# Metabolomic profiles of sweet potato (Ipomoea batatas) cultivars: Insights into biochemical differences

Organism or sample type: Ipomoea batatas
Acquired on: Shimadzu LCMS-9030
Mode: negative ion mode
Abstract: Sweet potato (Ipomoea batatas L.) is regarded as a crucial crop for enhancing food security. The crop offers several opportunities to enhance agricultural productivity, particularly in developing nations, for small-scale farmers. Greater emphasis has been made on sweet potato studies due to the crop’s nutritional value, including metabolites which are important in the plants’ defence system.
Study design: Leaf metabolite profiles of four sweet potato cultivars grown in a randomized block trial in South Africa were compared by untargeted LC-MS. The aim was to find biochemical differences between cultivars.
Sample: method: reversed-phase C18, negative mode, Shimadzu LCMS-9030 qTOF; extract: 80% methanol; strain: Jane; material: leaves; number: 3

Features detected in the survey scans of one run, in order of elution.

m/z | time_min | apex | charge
572.192 | 6.84 | 1.3e3 | -
574.319 | 6.84 | 1.5e3 | -
576.132 | 6.84 | 1.1e3 | -
714.248 | 6.84 | 1.1e3 | -
581.177 | 6.84 | 1.5e3 | -
576.742 | 6.84 | 1.3e3 | -
576.332 | 6.85 | 3.0e3 | -
574.540 | 6.85 | 2.1e3 | -
574.704 | 6.85 | 2.0e3 | -
718.195 | 6.85 | 1.7e3 | -
573.706 | 6.85 | 1.2e3 | -
574.817 | 6.85 | 1.5e3 | -
476.385 | 6.85 | 1.4e3 | -
575.769 | 6.85 | 1.2e3 | -
574.667 | 6.86 | 1.6e3 | -
574.760 | 6.86 | 1.4e3 | -
574.405 | 6.86 | 1.3e3 | -
576.462 | 6.86 | 1.4e3 | -
573.186 | 6.86 | 1.2e3 | -
786.331 | 6.87 | 2.3e3 | -
574.945 | 6.87 | 1.7e3 | -
531.309 | 6.87 | 1.1e3 | -
767.370 | 6.88 | 1.6e3 | -
574.260 | 6.88 | 1.1e3 | -
689.354 | 6.88 | 4.1e3 | 1
771.313 | 6.88 | 3.5e3 | 1
544.267 | 6.88 | 2.2e3 | 1
574.859 | 6.88 | 1.4e3 | -
787.333 | 6.88 | 1.1e3 | -
654.380 | 6.88 | 2.5e3 | -
576.061 | 6.88 | 1.1e3 | -
580.969 | 6.89 | 1.8e3 | -
574.321 | 6.89 | 1.5e3 | -
702.391 | 6.89 | 1.3e3 | -
574.521 | 6.89 | 1.2e3 | -
504.247 | 6.89 | 1.5e3 | -
576.776 | 6.89 | 1.0e3 | -
279.164 | 6.90 | 2.0e3 | -
995.614 | 6.90 | 1.4e3 | 1
751.354 | 6.90 | 1.2e3 | -
593.412 | 6.90 | 3.5e3 | -
594.403 | 6.90 | 1.8e3 | -
576.872 | 6.90 | 1.3e3 | -
569.274 | 6.91 | 1.1e3 | -
564.480 | 6.91 | 1.4e3 | -
474.367 | 6.91 | 1.2e3 | -
594.900 | 6.91 | 1.3e3 | -
577.897 | 6.92 | 4.1e3 | -
593.534 | 6.92 | 1.3e3 | -
594.171 | 6.92 | 1.9e3 | -
594.397 | 6.92 | 2.2e3 | -
561.447 | 6.92 | 1.6e3 | -
605.230 | 6.93 | 3.2e3 | 1
605.183 | 6.93 | 2.2e3 | 1
597.291 | 6.93 | 1.2e3 | -
573.292 | 6.93 | 1.7e3 | -
593.519 | 6.93 | 1.4e3 | 1
515.324 | 6.94 | 2.2e3 | -
578.394 | 6.94 | 4.3e3 | -
564.470 | 6.94 | 2.8e3 | -
474.381 | 6.94 | 1.6e3 | -
593.910 | 6.94 | 1.5e3 | -
566.273 | 6.94 | 1.1e3 | -
522.275 | 6.95 | 2.9e3 | 1
561.479 | 6.95 | 1.4e3 | -
577.529 | 6.95 | 1.4e3 | -
749.396 | 6.95 | 1.2e3 | -
573.246 | 6.95 | 1.1e3 | -
593.918 | 6.95 | 1.1e3 | -
579.885 | 6.95 | 1.5e3 | -
594.422 | 6.95 | 3.5e3 | -
662.265 | 6.96 | 1.8e3 | -
615.248 | 6.96 | 1.5e3 | -
578.865 | 6.96 | 2.9e3 | -
578.377 | 6.96 | 2.3e3 | -
578.096 | 6.96 | 1.8e3 | -
620.195 | 6.96 | 1.7e3 | 1
579.916 | 6.96 | 1.6e3 | -
578.234 | 6.96 | 1.4e3 | -
561.464 | 6.97 | 2.8e3 | 1
564.486 | 6.97 | 2.0e3 | -
505.434 | 6.97 | 1.1e3 | -
594.131 | 6.97 | 1.0e3 | -
279.233 | 6.97 | 1.4e3 | -
594.389 | 6.97 | 1.4e3 | 3
505.403 | 6.97 | 1.1e3 | -
577.903 | 6.98 | 2.0e3 | -
578.566 | 6.98 | 1.8e3 | -
577.831 | 6.98 | 2.8e3 | -
648.272 | 6.98 | 1.1e3 | -
578.127 | 6.98 | 2.6e3 | -
578.858 | 6.98 | 1.7e3 | -
594.140 | 6.98 | 1.6e3 | -
604.235 | 6.98 | 1.4e3 | -
593.109 | 6.98 | 1.2e3 | -
577.973 | 6.99 | 2.0e3 | -
578.873 | 6.99 | 1.9e3 | -
577.715 | 6.99 | 1.6e3 | 3
543.147 | 6.99 | 1.6e3 | -
531.147 | 7.00 | 2.1e3 | -
577.043 | 7.00 | 1.1e3 | -
500.273 | 7.00 | 1.1e3 | -
593.965 | 7.00 | 1.1e3 | -
527.300 | 7.01 | 2.2e3 | -
579.208 | 7.01 | 1.2e3 | -
499.269 | 7.01 | 3.9e3 | -
863.388 | 7.01 | 3.3e3 | 1
577.415 | 7.02 | 3.4e3 | -
499.209 | 7.02 | 3.2e3 | -
515.702 | 7.02 | 2.5e3 | 2
295.228 | 7.02 | 1.6e3 | -
511.209 | 7.02 | 1.4e3 | -
578.379 | 7.02 | 1.4e3 | -
572.297 | 7.02 | 1.0e3 | -
679.393 | 7.03 | 1.5e3 | -
515.121 | 7.03 | 1.9e3 | -
519.273 | 7.03 | 1.8e3 | -
541.270 | 7.03 | 1.8e3 | -
577.513 | 7.03 | 1.4e3 | -
515.200 | 7.04 | 3.6e3 | -
578.394 | 7.04 | 1.4e3 | -
715.370 | 7.04 | 1.3e3 | 1
811.345 | 7.04 | 1.2e3 | -
578.152 | 7.04 | 2.2e3 | -
664.384 | 7.04 | 2.1e3 | -
593.409 | 7.04 | 1.9e3 | -
577.866 | 7.04 | 1.7e3 | 1
443.357 | 7.04 | 1.3e3 | -
353.201 | 7.05 | 3.7e3 | 1
578.191 | 7.05 | 1.2e3 | -
577.205 | 7.05 | 1.1e3 | -
130.944 | 7.05 | 2.6e3 | -
565.490 | 7.06 | 1.3e3 | -
577.134 | 7.06 | 3.2e3 | -
520.404 | 7.06 | 1.8e3 | -
505.418 | 7.06 | 1.3e3 | -
950.555 | 7.06 | 2.3e3 | 1
567.341 | 7.06 | 1.2e3 | -
587.344 | 7.06 | 1.2e3 | -
542.251 | 7.07 | 3.4e3 | 1
434.184 | 7.07 | 1.5e3 | -
650.279 | 7.07 | 3.8e3 | 1
764.529 | 7.07 | 2.8e3 | -
556.301 | 7.07 | 2.1e3 | 1
616.302 | 7.07 | 2.7e3 | 1
766.526 | 7.07 | 2.2e3 | -
700.307 | 7.07 | 1.1e3 | -
762.530 | 7.08 | 2.1e3 | -
577.151 | 7.08 | 1.5e3 | -
531.318 | 7.08 | 3.3e3 | -
830.504 | 7.08 | 1.1e3 | 1
637.264 | 7.08 | 2.7e3 | 1
555.306 | 7.08 | 2.2e3 | -
431.346 | 7.08 | 1.3e3 | -
478.294 | 7.08 | 1.3e3 | -
520.391 | 7.08 | 1.3e3 | -
569.275 | 7.08 | 1.1e3 | -
565.479 | 7.09 | 1.6e3 | -
701.356 | 7.09 | 2.2e3 | -
633.323 | 7.09 | 2.2e3 | -
532.322 | 7.10 | 1.2e3 | -
579.439 | 7.10 | 1.3e3 | -
580.201 | 7.11 | 1.1e3 | -
595.453 | 7.11 | 2.3e3 | -
595.436 | 7.12 | 3.4e3 | -
596.055 | 7.12 | 1.1e3 | -
595.882 | 7.12 | 1.6e3 | -
580.173 | 7.13 | 2.6e3 | -
579.976 | 7.13 | 1.2e3 | -
581.434 | 7.13 | 2.0e3 | -
579.791 | 7.13 | 1.5e3 | -
479.243 | 7.13 | 1.0e3 | -
595.203 | 7.14 | 2.1e3 | -
595.685 | 7.14 | 1.8e3 | -
595.581 | 7.14 | 1.3e3 | -
579.761 | 7.14 | 1.1e3 | -
595.822 | 7.14 | 1.1e3 | -
595.971 | 7.15 | 2.7e3 | -
596.042 | 7.15 | 1.4e3 | 2
581.039 | 7.15 | 1.2e3 | -
580.059 | 7.15 | 1.1e3 | 3
580.808 | 7.15 | 1.1e3 | -
596.247 | 7.15 | 1.7e3 | -
580.551 | 7.15 | 1.5e3 | -
580.840 | 7.15 | 1.3e3 | -
597.465 | 7.15 | 1.2e3 | -
579.541 | 7.15 | 2.1e3 | -
580.066 | 7.15 | 1.7e3 | -
579.895 | 7.15 | 1.3e3 | -
583.288 | 7.16 | 1.6e3 | -
580.719 | 7.16 | 1.2e3 | -
679.211 | 7.16 | 1.2e3 | 1
869.375 | 7.16 | 3.5e3 | 1
696.218 | 7.16 | 2.2e3 | -
596.612 | 7.16 | 1.9e3 | -
596.079 | 7.16 | 1.8e3 | 2
596.979 | 7.16 | 1.6e3 | -
596.574 | 7.16 | 1.4e3 | -
579.639 | 7.16 | 1.2e3 | -
597.208 | 7.16 | 1.1e3 | -
